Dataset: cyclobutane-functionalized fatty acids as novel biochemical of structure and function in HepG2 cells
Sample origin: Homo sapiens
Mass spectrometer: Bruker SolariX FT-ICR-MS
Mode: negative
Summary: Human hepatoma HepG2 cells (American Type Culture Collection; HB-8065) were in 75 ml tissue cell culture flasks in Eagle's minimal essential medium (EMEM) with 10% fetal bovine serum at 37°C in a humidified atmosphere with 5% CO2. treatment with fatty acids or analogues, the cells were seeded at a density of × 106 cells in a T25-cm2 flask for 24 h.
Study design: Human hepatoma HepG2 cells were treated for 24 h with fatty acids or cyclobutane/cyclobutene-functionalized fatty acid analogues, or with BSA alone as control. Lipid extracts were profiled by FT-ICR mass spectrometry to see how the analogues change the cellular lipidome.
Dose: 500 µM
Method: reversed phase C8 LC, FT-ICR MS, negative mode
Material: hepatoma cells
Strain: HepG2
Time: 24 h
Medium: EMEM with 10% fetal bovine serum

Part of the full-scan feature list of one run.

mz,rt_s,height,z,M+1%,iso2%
153.516,1573,7.9e4,-,-,-
981.098,1574,1.5e5,-,-,-
839.540,1574,8.5e4,-,-,-
908.701,1575,1.5e5,-,-,-
1057.721,1575,1.2e5,-,-,-
528.930,1575,1.1e5,2,74,-
1064.832,1575,1.1e5,-,-,-
1756.251,1575,1.1e5,-,-,-
653.523,1575,1.1e5,-,-,-
767.574,1576,1.1e5,-,-,-
774.525,1577,1.6e5,-,-,-
1500.020,1577,1.4e5,-,-,-
906.686,1577,1.1e5,-,-,-
1074.781,1577,1.1e5,1,98,-
850.585,1578,1.1e5,-,-,-
760.496,1578,1.1e5,-,-,-
353.971,1578,7.9e4,3,91,-
776.507,1580,1.6e5,-,-,-
888.652,1580,1.3e5,-,-,-
856.627,1580,9.7e4,-,-,-
976.662,1580,1.2e5,-,-,-
878.566,1583,1.4e5,-,-,-
716.462,1583,1.2e5,-,-,-
1059.860,1584,1.3e5,-,-,-
1477.024,1585,1.0e5,-,-,-
1731.157,1587,1.8e5,-,-,-
344.257,1587,1.4e5,3,54,-
1169.713,1587,1.3e5,-,-,-
1704.149,1588,1.7e5,1,134,-
1632.201,1588,1.4e5,-,-,-
143.312,1588,9.7e4,-,-,-
148.716,1588,8.6e4,-,-,-
1536.027,1589,1.8e5,1,92,68
1501.021,1589,1.6e5,1,75,-
1526.037,1589,1.5e5,-,-,-
1533.021,1589,1.4e5,-,-,-
358.257,1589,1.3e5,-,-,-
724.512,1589,1.1e5,-,-,-
487.059,1589,9.7e4,-,-,-
960.666,1589,8.7e4,-,-,-
716.548,1589,1.5e5,-,-,-
335.584,1589,1.0e5,-,-,-
854.558,1589,9.2e4,-,-,-
248.191,1590,1.5e5,-,-,-
1450.007,1590,1.4e5,-,-,-
1036.757,1590,1.2e5,-,-,-
371.290,1591,7.0e4,-,-,-
264.195,1591,6.7e4,-,-,-
495.395,1591,6.0e4,-,-,-
824.641,1592,1.7e5,-,-,-
1503.044,1592,1.3e5,-,-,-
811.509,1593,1.8e5,-,-,-
744.501,1593,1.5e5,-,-,-
1449.002,1593,1.4e5,-,-,-
1030.766,1594,1.5e5,-,-,-
1035.751,1594,1.5e5,-,-,-
781.538,1595,1.6e5,-,-,-
1633.216,1595,1.6e5,1,99,-
805.513,1596,1.4e5,-,-,-
717.540,1596,1.2e5,-,-,-
694.555,1596,1.2e5,-,-,-
773.562,1596,8.4e4,-,-,-
1446.037,1597,1.5e5,-,-,-
1662.244,1597,1.5e5,-,-,-
1631.196,1597,1.2e5,-,-,-
320.605,1598,1.5e5,-,-,-
747.531,1598,1.5e5,-,-,-
962.716,1598,1.4e5,-,-,-
1686.239,1599,1.7e5,-,-,-
1657.218,1599,1.6e5,1,81,-
985.769,1599,1.1e5,-,-,-
963.786,1599,9.3e4,-,-,-
1684.225,1600,1.7e5,-,-,-
1025.747,1600,1.1e5,-,-,-
1002.731,1600,1.0e5,-,-,-
976.715,1601,1.2e5,-,-,-
1035.703,1601,1.1e5,-,-,-
776.556,1601,9.1e4,-,-,-
320.268,1601,8.6e4,-,-,-
650.475,1601,7.7e4,-,-,-
637.576,1602,1.7e5,1,45,-
1008.687,1602,1.2e5,-,-,-
843.608,1602,1.2e5,-,-,-
874.595,1602,1.1e5,-,-,-
320.940,1602,1.1e5,-,-,-
813.528,1602,9.8e4,-,-,-
765.507,1603,1.0e5,-,-,-
655.538,1603,9.8e4,-,-,-
1173.245,1604,1.7e5,1,86,108
1024.731,1604,1.5e5,-,-,-
319.933,1604,1.3e5,-,-,-
709.601,1604,9.3e4,-,-,-
1046.700,1605,1.7e5,-,-,-
1683.222,1605,1.6e5,-,-,-
844.565,1605,1.0e5,-,-,-
976.758,1606,1.7e5,-,-,-
815.543,1606,1.6e5,-,-,-
328.606,1606,9.7e4,3,80,-
259.192,1606,7.0e4,-,-,-
974.741,1607,1.3e5,-,-,-
768.573,1607,1.3e5,-,-,-
950.743,1607,8.6e4,-,-,-
818.570,1608,9.5e4,-,-,-
1688.251,1609,1.3e5,-,-,-
961.697,1609,1.1e5,-,-,-
321.277,1609,9.7e4,-,-,-
752.518,1610,1.4e5,-,-,-
738.491,1612,1.4e5,-,-,-
966.766,1612,1.2e5,-,-,-
1501.024,1613,1.4e5,-,-,-
1000.759,1613,1.2e5,-,-,-
802.520,1613,9.3e4,-,-,-
704.508,1615,1.5e5,-,-,-
1025.743,1615,1.5e5,-,-,-
339.294,1616,1.0e5,3,66,-
818.570,1617,1.4e5,-,-,-
1015.718,1617,1.3e5,-,-,-
990.836,1618,1.3e5,1,80,-
1687.249,1619,1.7e5,1,76,-
669.553,1619,1.4e5,-,-,-
230.881,1619,1.0e5,-,-,-
451.446,1619,9.6e4,-,-,-
752.517,1619,8.4e4,-,-,-
1741.269,1620,1.6e5,-,-,-
963.785,1620,1.5e5,1,64,-
989.849,1620,1.2e5,-,-,-
1015.850,1620,1.1e5,-,-,-
197.973,1620,7.5e4,-,-,-
321.612,1620,7.1e4,-,-,-
1015.701,1621,9.7e4,-,-,-
1030.757,1622,1.6e5,-,-,-
981.097,1622,1.1e5,-,-,-
987.818,1623,1.5e5,-,-,-
769.512,1623,1.5e5,-,-,-
989.692,1623,1.4e5,-,-,-
987.677,1623,1.2e5,-,-,-
807.576,1623,1.0e5,-,-,-
1196.740,1624,1.5e5,1,99,-
1747.246,1624,1.2e5,-,-,-
197.570,1624,6.6e4,-,-,-
978.775,1624,1.6e5,-,-,-
1005.745,1624,1.4e5,-,-,-
384.286,1624,1.3e5,2,60,-
384.272,1624,8.8e4,-,-,-
493.907,1625,1.6e5,2,62,-
768.491,1626,1.3e5,-,-,-
1719.222,1626,1.2e5,-,-,-
987.693,1627,1.8e5,-,-,-
506.915,1627,1.3e5,-,-,-
764.504,1627,9.2e4,-,-,-
933.712,1628,1.5e5,-,-,-
995.800,1629,1.4e5,-,-,-
331.291,1629,9.5e4,-,-,-
1748.250,1630,1.4e5,-,-,-
888.608,1630,1.4e5,-,-,-
878.566,1630,8.2e4,-,-,-
495.922,1631,9.0e4,-,-,-
1027.783,1632,1.6e5,-,-,-
694.622,1632,1.3e5,-,-,-
1429.936,1632,1.1e5,-,-,-
1247.255,1632,1.2e5,-,-,-
989.864,1632,1.2e5,-,-,-
966.766,1632,8.9e4,-,-,-
840.553,1633,1.5e5,-,-,-
1249.256,1633,1.2e5,-,-,-
802.520,1634,1.0e5,-,-,-
668.606,1634,1.0e5,-,-,-
494.915,1635,1.6e5,-,-,-
980.745,1635,1.3e5,-,-,-
494.892,1635,9.5e4,-,-,-
1028.786,1637,1.8e5,-,-,-
507.923,1637,1.2e5,-,-,-
726.528,1637,1.2e5,-,-,-
1033.775,1637,1.1e5,-,-,-
889.611,1638,1.1e5,-,-,-
197.973,1638,9.0e4,-,-,-
933.711,1639,1.3e5,-,-,-
495.416,1639,1.0e5,-,-,-
1748.251,1640,1.1e5,-,-,-
777.510,1640,1.1e5,-,-,-
747.565,1640,8.5e4,-,-,-
764.504,1641,1.4e5,-,-,-
837.660,1641,7.0e4,-,-,-
714.492,1641,9.3e4,-,-,-
840.554,1641,9.3e4,-,-,-
807.574,1643,9.0e4,-,-,-
935.727,1644,1.6e5,-,-,-
927.678,1644,1.2e5,-,-,-
968.733,1644,1.1e5,-,-,-
710.614,1644,8.4e4,-,-,-
717.511,1645,1.2e5,-,-,-
508.931,1645,7.7e4,-,-,-
258.858,1646,1.6e5,-,-,-
782.551,1646,1.5e5,-,-,-
993.823,1647,1.2e5,-,-,-
802.559,1647,1.1e5,-,-,-
1691.279,1647,1.1e5,-,-,-
864.677,1647,1.1e5,-,-,-
941.716,1647,9.4e4,-,-,-
495.922,1647,9.3e4,2,77,-
